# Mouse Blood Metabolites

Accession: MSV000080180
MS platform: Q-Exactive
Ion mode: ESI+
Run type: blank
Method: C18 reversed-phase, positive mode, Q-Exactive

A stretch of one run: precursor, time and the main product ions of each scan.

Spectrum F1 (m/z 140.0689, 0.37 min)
+ (≤ 10 %) at m/z 74.0966, 108.9584, 111.9683, 140.0687.
++ (10–40 %) at m/z 56.9427, 72.9373, 90.9476, 116.9659.
+++ (> 40 %) at m/z 113.9638, 131.9744.

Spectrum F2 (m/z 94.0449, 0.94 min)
+ (≤ 10 %) at m/z 54.0347, 55.0551, 64.9554, 68.0501, 84.0156.
++ (10–40 %) at m/z 56.9652, 67.0546, 72.0282, 80.0346.
+++ (> 40 %) at m/z 71.0294.

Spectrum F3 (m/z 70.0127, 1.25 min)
+ (≤ 10 %) at m/z 58.5049, 68.0125.
++ (10–40 %) at m/z 67.5101.
+++ (> 40 %) at m/z 56.9652.

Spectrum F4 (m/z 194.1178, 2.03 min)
+ (≤ 10 %) at m/z 107.0506, 113.9653, 126.9740, 131.9765, 136.0499, 172.9550.
++ (10–40 %) at m/z 58.0662, 109.9602.
+++ (> 40 %) at m/z 135.0463, 194.1213.

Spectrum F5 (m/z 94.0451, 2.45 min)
+ (≤ 10 %) at m/z 54.0346, 55.0550, 62.0244, 67.0545, 81.0341.
++ (10–40 %) at m/z 72.0281, 80.0345, 91.0011, 92.0006.
+++ (> 40 %) at m/z 71.0293.

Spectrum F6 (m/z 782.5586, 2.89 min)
+ (≤ 10 %) at m/z 60.0816, 70.0660, 84.0449, 125.0013, 129.1035, 185.0773, 599.5107.
++ (10–40 %) at m/z 86.0965, 146.9819.
+++ (> 40 %) at m/z 184.0735.

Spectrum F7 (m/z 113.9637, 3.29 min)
+ (≤ 10 %) at m/z 81.9959, 82.9943, 100.0063, 108.9583, 113.9637.
++ (10–40 %) at m/z 71.0293, 90.9476.
+++ (> 40 %) at m/z 72.9373, 91.0011, 91.9995.

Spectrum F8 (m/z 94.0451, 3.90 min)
+ (≤ 10 %) at m/z 62.0245, 67.0546, 81.0338, 81.9962, 82.9290.
++ (10–40 %) at m/z 72.0281, 80.0345, 91.0011, 91.9996.
+++ (> 40 %) at m/z 71.0294.

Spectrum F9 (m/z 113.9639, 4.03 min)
+ (≤ 10 %) at m/z 81.9960, 90.0008, 92.9988, 100.0062, 101.0049.
++ (10–40 %) at m/z 71.0293, 72.9374, 90.9476.
+++ (> 40 %) at m/z 91.0011, 91.9995.

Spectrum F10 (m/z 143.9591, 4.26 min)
+ (≤ 10 %) at m/z 80.9394.
++ (10–40 %) at m/z 62.9294, 103.9555.
+++ (> 40 %) at m/z 121.9662.

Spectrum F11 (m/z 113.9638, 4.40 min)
+ (≤ 10 %) at m/z 71.0294, 81.9959, 90.9477, 99.0061, 101.0048.
++ (10–40 %) at m/z 72.9374, 90.0007, 100.0062.
+++ (> 40 %) at m/z 91.0011, 91.9995.

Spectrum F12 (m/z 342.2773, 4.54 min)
+ (≤ 10 %) at m/z 55.0551, 82.0660, 125.0002, 184.0509, 185.0767, 263.2558.
++ (10–40 %) at m/z 86.0965, 262.2523, 264.2681.
+++ (> 40 %) at m/z 184.0735.

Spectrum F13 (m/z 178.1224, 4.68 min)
+ (≤ 10 %) at m/z 88.0227, 116.9736, 120.0546, 138.9822, 139.9904, 155.9773.
++ (10–40 %) at m/z 58.0662, 91.0554.
+++ (> 40 %) at m/z 119.0510, 178.1257.

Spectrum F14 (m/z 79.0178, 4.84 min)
+ (≤ 10 %) at m/z 60.0448.
++ (10–40 %) at m/z 52.0189, 56.9631, 61.0112, 69.1502, 72.9378, 76.5155, 79.0180.
+++ (> 40 %) at m/z 56.9652, 63.9986.

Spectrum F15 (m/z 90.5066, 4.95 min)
+ (≤ 10 %) at m/z 52.0187, 59.9306, 74.9378, 84.9458.
++ (10–40 %) at m/z 56.9652, 57.9352, 72.9373, 87.0041.
+++ (> 40 %) at m/z 88.0042, 89.0019.

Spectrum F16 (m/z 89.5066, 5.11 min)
+ (≤ 10 %) at m/z 71.9404, 72.0810, 84.0029, 84.9457.
++ (10–40 %) at m/z 56.9652, 57.9352, 72.9373, 74.9978.
+++ (> 40 %) at m/z 87.0040, 88.0042.

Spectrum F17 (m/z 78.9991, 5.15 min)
++ (10–40 %) at m/z 50.2863, 56.9655, 57.9355, 61.0113, 64.2765, 76.5158.
+++ (> 40 %) at m/z 52.0190, 54.0345, 63.9984, 72.9379.

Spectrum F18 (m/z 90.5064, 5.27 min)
+ (≤ 10 %) at m/z 52.0187, 56.9652, 59.9306, 74.9377, 84.9457.
++ (10–40 %) at m/z 57.9352, 72.9373, 87.0041.
+++ (> 40 %) at m/z 88.0043, 89.0020.

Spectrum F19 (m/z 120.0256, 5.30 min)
+ (≤ 10 %) at m/z 73.0847.
++ (10–40 %) at m/z 59.0613, 60.0452, 81.0456, 91.0550, 93.0458, 102.0924, 103.9568, 113.9650.
+++ (> 40 %) at m/z 62.9294.

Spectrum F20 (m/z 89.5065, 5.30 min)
+ (≤ 10 %) at m/z 56.9653, 71.9405, 72.0809, 77.9988, 84.9457.
++ (10–40 %) at m/z 57.9352, 72.9373, 74.9978.
+++ (> 40 %) at m/z 87.0041, 88.0042.

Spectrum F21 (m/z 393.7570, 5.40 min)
+ (≤ 10 %) at m/z 57.0708, 125.0016, 185.0798, 256.0072, 286.1476, 363.2437, 363.7457.
++ (10–40 %) at m/z 86.0965, 264.2680.
+++ (> 40 %) at m/z 184.0736.

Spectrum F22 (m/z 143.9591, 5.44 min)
+ (≤ 10 %) at m/z 80.9394.
++ (10–40 %) at m/z 62.9294, 103.9556.
+++ (> 40 %) at m/z 121.9662.

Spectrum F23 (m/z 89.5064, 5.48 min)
+ (≤ 10 %) at m/z 55.9348, 71.9405, 72.0810, 74.9978, 77.9988, 84.9458.
++ (10–40 %) at m/z 57.9352, 72.9373.
+++ (> 40 %) at m/z 87.0041, 88.0042.

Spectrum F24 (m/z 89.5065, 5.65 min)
+ (≤ 10 %) at m/z 55.9349, 71.9405, 72.0810, 74.9978, 77.9988, 84.9457.
++ (10–40 %) at m/z 57.9352, 72.9373.
+++ (> 40 %) at m/z 87.0040, 88.0042.

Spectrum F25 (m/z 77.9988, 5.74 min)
+ (≤ 10 %) at m/z 54.0973, 55.0185, 61.0114, 69.6872, 74.9520, 75.8392.
++ (10–40 %) at m/z 63.9981, 72.9372.
+++ (> 40 %) at m/z 52.0187.

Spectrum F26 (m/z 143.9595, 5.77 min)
+ (≤ 10 %) at m/z 80.9394.
++ (10–40 %) at m/z 62.9294, 103.9556.
+++ (> 40 %) at m/z 121.9662.

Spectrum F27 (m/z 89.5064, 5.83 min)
+ (≤ 10 %) at m/z 55.9348, 72.0810, 74.9978, 77.9989, 84.9457, 86.0063.
++ (10–40 %) at m/z 57.9352, 72.9373.
+++ (> 40 %) at m/z 87.0041, 88.0042.

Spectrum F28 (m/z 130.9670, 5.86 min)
+ (≤ 10 %) at m/z 96.0093.
++ (10–40 %) at m/z 98.0072, 113.9637, 115.9641.
+++ (> 40 %) at m/z 62.9294, 87.0041, 88.0042, 89.0019, 97.0095, 121.9662.

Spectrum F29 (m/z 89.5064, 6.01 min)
+ (≤ 10 %) at m/z 55.9348, 57.9352, 72.0446, 72.0810, 74.9978, 77.9988, 86.0064.
++ (10–40 %) at m/z 72.9373.
+++ (> 40 %) at m/z 87.0041, 88.0042.

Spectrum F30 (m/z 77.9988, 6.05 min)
+ (≤ 10 %) at m/z 53.0030, 54.0108, 55.0188, 60.0407, 61.0114, 72.9374.
++ (10–40 %) at m/z 63.9981.
+++ (> 40 %) at m/z 52.0187.

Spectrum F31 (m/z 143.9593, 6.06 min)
+ (≤ 10 %) at m/z 80.9394.
++ (10–40 %) at m/z 62.9294, 103.9556.
+++ (> 40 %) at m/z 121.9662.

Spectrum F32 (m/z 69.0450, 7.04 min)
+ (≤ 10 %) at m/z 55.0422.
+++ (> 40 %) at m/z 69.0451.

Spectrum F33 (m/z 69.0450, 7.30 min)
+ (≤ 10 %) at m/z 55.0421.
+++ (> 40 %) at m/z 69.0450.

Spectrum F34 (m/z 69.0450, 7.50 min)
+ (≤ 10 %) at m/z 55.0421.
+++ (> 40 %) at m/z 69.0450.

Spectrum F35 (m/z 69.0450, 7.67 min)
+ (≤ 10 %) at m/z 55.0421.
+++ (> 40 %) at m/z 69.0450.

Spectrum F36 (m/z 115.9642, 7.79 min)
+ (≤ 10 %) at m/z 57.9352, 82.9944, 83.9938, 101.0050, 102.0055.
++ (10–40 %) at m/z 92.9482, 115.9642.
+++ (> 40 %) at m/z 74.9378, 91.9996, 92.9990.

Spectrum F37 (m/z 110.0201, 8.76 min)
+ (≤ 10 %) at m/z 70.9420, 72.9373, 77.9988, 86.0064, 88.0041, 88.9523, 90.9476, 97.0095.
++ (10–40 %) at m/z 96.0093.
+++ (> 40 %) at m/z 87.0041.
